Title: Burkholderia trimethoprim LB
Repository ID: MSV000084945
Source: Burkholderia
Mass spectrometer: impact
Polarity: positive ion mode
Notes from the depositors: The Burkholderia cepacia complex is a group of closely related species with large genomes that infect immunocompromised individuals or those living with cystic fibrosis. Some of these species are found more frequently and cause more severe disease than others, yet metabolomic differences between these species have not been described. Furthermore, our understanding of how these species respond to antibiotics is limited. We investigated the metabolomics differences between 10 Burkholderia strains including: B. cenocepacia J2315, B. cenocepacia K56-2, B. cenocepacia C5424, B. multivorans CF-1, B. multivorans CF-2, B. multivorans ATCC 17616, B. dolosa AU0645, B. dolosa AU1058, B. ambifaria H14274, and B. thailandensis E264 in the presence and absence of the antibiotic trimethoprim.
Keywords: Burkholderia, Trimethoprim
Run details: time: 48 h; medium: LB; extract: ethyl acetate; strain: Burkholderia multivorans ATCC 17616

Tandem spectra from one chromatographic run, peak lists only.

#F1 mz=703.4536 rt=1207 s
M/Z,height
119.084,1
703.453,100

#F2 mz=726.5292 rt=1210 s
M/Z,height
111.043,5
119.085,100
120.088,9
129.054,6
135.079,5
681.471,6
726.529,19

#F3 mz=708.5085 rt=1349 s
M/Z,height
115.086,5
383.140,4
439.203,27
440.205,7
495.265,100
496.270,36
497.272,5
551.329,47
552.333,17
607.390,16
608.395,5
663.453,60
664.457,26
665.458,7
706.486,7
708.510,96

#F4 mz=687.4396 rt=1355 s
M/Z,height
685.434,100
687.439,14

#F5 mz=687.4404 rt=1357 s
M/Z,height
547.474,3
685.434,100
687.440,16
